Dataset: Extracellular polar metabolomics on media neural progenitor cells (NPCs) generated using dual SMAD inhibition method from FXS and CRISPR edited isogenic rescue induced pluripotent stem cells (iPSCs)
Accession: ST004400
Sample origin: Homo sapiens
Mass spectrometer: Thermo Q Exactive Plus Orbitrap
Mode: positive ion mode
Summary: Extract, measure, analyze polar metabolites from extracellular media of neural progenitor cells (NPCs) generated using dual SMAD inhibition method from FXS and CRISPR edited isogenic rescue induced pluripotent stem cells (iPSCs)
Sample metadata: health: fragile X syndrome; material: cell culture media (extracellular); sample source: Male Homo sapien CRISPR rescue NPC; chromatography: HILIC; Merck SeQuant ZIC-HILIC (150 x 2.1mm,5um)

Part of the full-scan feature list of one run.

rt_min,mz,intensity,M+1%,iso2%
2.14,759.407,9.7e4,-,-
2.17,421.259,3.1e5,49,-
2.17,443.272,3.1e5,42,-
2.17,465.285,2.3e5,37,-
2.17,401.262,1.6e5,-,-
2.17,423.275,1.4e5,-,-
2.17,487.298,1.4e5,61,-
2.17,621.392,1.0e5,-,-
2.17,533.340,1.0e5,-,-
2.17,643.405,9.5e4,-,-
2.19,652.411,3.9e5,47,-
2.19,123.081,3.4e5,-,-
2.19,571.687,3.1e5,79,-
2.19,696.436,2.8e5,31,-
2.19,200.164,2.5e5,-,-
2.19,780.458,2.2e5,48,-
2.19,740.461,1.8e5,-,-
2.19,826.498,1.7e5,87,-
2.19,467.301,1.5e5,-,-
2.19,377.233,1.4e5,-,-
2.19,216.196,1.3e5,-,-
2.19,615.712,1.3e5,77,-
2.19,445.288,1.3e5,-,-
2.19,824.483,1.3e5,-,-
2.19,271.178,1.1e5,-,-
2.19,784.488,1.0e5,-,-
2.19,169.086,9.8e4,-,-
2.19,115.076,7.0e4,-,-
2.22,782.473,4.0e5,76,-
2.22,557.011,3.8e5,59,-
2.22,542.336,3.4e5,76,-
2.22,736.432,3.3e5,41,-
2.22,288.253,3.2e5,-,-
2.22,527.660,2.6e5,96,-
2.22,258.242,2.5e5,-,-
2.22,512.985,2.4e5,68,-
2.22,601.037,2.1e5,77,-
2.22,272.258,1.9e5,-,-
2.22,586.362,1.9e5,103,-
2.22,765.498,1.7e5,-,-
2.22,379.248,1.3e5,-,-
2.22,498.310,1.3e5,71,-
2.22,849.015,1.1e5,-,-
2.22,748.489,6.9e4,-,-
2.24,230.248,2.7e5,-,-
2.24,804.486,2.5e5,80,-
2.24,360.201,1.4e5,-,-
2.26,516.301,4.1e5,27,-
2.26,540.330,3.6e5,70,-
2.26,198.185,1.8e5,-,-
2.26,496.303,1.7e5,57,-
2.26,207.017,8.2e4,-,-
2.29,518.317,3.2e5,39,-
2.29,266.172,2.5e5,-,-
2.29,180.175,1.4e5,-,-
2.29,208.169,8.8e4,-,-
2.29,301.285,8.8e4,-,-
2.31,472.275,2.9e5,-,-
2.31,224.074,2.1e5,-,-
2.31,165.031,1.9e5,-,-
2.31,304.248,1.9e5,-,-
2.31,190.090,1.1e5,-,-
2.31,240.232,1.0e5,-,-
2.31,156.138,9.0e4,-,-
2.31,185.201,8.0e4,-,-
2.34,197.165,2.0e5,-,-
2.34,428.249,1.4e5,-,-
2.34,417.154,1.3e5,-,-
2.34,371.227,1.1e5,-,-
2.34,265.111,8.2e4,-,-
2.34,498.239,6.6e4,-,-
2.36,142.086,1.3e5,-,-
2.36,383.217,5.3e4,-,-
2.38,212.164,1.7e5,-,-
2.41,116.071,4.3e5,-,-
2.41,163.123,3.8e5,-,-
2.41,221.170,3.5e5,34,-
2.41,306.263,2.4e5,-,-
2.41,192.159,1.5e5,-,-
2.41,257.149,1.2e5,-,-
2.41,591.363,5.4e4,-,-
2.43,256.175,2.3e5,-,-
2.43,133.086,1.7e5,-,-
2.43,198.149,1.3e5,-,-
2.43,229.154,1.2e5,-,-
2.43,576.322,1.0e5,-,-
2.43,261.121,9.9e4,-,-
2.43,116.143,9.6e4,-,-
2.43,240.142,8.2e4,-,-
2.43,431.268,7.5e4,-,-
2.43,189.113,6.9e4,-,-
2.43,519.320,5.8e4,-,-
2.46,474.290,2.9e5,-,-
2.46,402.211,1.2e5,-,-
2.46,177.112,1.2e5,-,-
2.46,186.112,1.1e5,-,-
2.46,556.405,1.0e5,-,-
2.46,590.338,9.2e4,-,-
2.46,72.045,6.4e4,-,-
2.46,161.096,6.2e4,-,-
2.48,114.110,1.2e5,-,-
2.48,272.185,1.1e5,-,-
2.48,577.366,8.8e4,-,-
2.48,112.076,7.4e4,-,-
2.50,131.085,2.5e5,-,-
2.50,164.092,8.2e4,-,-
2.50,547.338,8.0e4,-,-
2.50,149.082,7.5e4,-,-
2.50,812.483,6.5e4,-,-
2.50,138.055,6.2e4,-,-
2.53,217.999,2.9e5,-,-
2.53,219.996,1.8e5,-,-
2.53,220.133,1.0e5,-,-
2.53,170.096,9.4e4,-,-
2.53,122.086,8.6e4,-,-
2.53,134.071,7.3e4,-,-
2.55,115.088,4.3e5,-,-
2.55,430.264,3.7e5,-,-
2.55,267.144,3.2e5,-,-
2.55,144.048,3.1e5,-,-
2.55,481.204,3.0e5,-,-
2.55,592.352,3.0e5,-,-
2.55,326.180,2.7e5,-,-
2.55,444.243,2.4e5,-,-
2.55,680.404,2.2e5,-,-
2.55,498.363,2.1e5,-,-
2.55,97.065,1.9e5,-,-
2.55,569.256,1.8e5,-,-
2.55,613.282,1.6e5,-,-
2.55,505.304,1.5e5,-,-
2.55,384.222,1.4e5,-,-
2.55,342.175,1.4e5,-,-
2.55,555.353,1.4e5,-,-
2.55,657.309,1.3e5,-,-
2.55,768.458,1.3e5,-,-
2.55,386.201,1.3e5,-,-
2.55,805.418,1.2e5,-,-
2.55,511.327,1.2e5,-,-
2.55,461.278,1.2e5,-,-
2.55,211.180,1.2e5,-,-
2.55,474.254,9.4e4,-,-
2.55,343.215,9.3e4,-,-
2.55,410.186,9.2e4,-,-
2.55,745.359,9.1e4,-,-
2.55,400.254,9.0e4,-,-
2.55,622.363,9.0e4,-,-
2.55,539.246,8.9e4,-,-
2.55,355.195,8.4e4,-,-
2.55,79.055,8.1e4,-,-
2.55,828.514,8.0e4,-,-
2.55,475.293,7.6e4,-,-
2.55,562.307,7.0e4,-,-
2.55,614.447,6.8e4,-,-
2.57,386.238,4.6e5,-,-
2.57,227.175,3.8e5,-,-
2.57,525.230,2.0e5,-,-
2.57,311.169,1.5e5,-,-
2.57,502.285,1.4e5,-,-
2.57,173.092,1.1e5,-,-
2.57,296.135,1.0e5,-,-
2.57,542.265,7.1e4,-,-
2.60,440.321,2.3e5,-,-
2.60,636.379,1.8e5,-,-
2.60,446.259,1.8e5,-,-
2.60,430.227,1.3e5,-,-
2.60,532.296,1.2e5,-,-
2.60,163.112,9.5e4,-,-
2.60,442.337,8.7e4,-,-
2.60,576.359,7.6e4,-,-
2.62,342.212,4.7e5,-,-
2.62,370.207,2.5e5,-,-
2.62,393.151,2.4e5,-,-
2.62,400.217,2.0e5,-,-
2.62,114.102,1.6e5,-,-
2.62,451.193,1.4e5,-,-
2.62,489.314,1.2e5,-,-
2.62,495.219,1.0e5,-,-
2.62,94.065,1.0e5,-,-
2.62,525.324,9.9e4,-,-
2.62,118.090,9.5e4,-,-
2.62,481.298,9.4e4,-,-
2.62,701.334,8.5e4,-,-
2.62,435.163,7.7e4,-,-
2.62,377.178,7.4e4,-,-
2.62,558.421,6.9e4,-,-
2.62,200.237,6.6e4,-,-
2.62,103.087,5.6e4,-,-
2.65,298.186,3.9e5,-,-
2.65,548.327,3.4e5,34,-
2.65,327.201,3.0e5,-,-
2.65,437.178,2.2e5,-,-
2.65,356.191,2.0e5,-,-
2.65,414.233,1.9e5,-,-
2.65,488.270,1.8e5,-,-
2.65,458.259,1.8e5,-,-
2.65,87.044,1.8e5,-,-
2.65,312.165,1.7e5,-,-
2.65,382.279,1.6e5,-,-
2.65,204.138,1.6e5,-,-
2.65,417.252,1.5e5,-,-
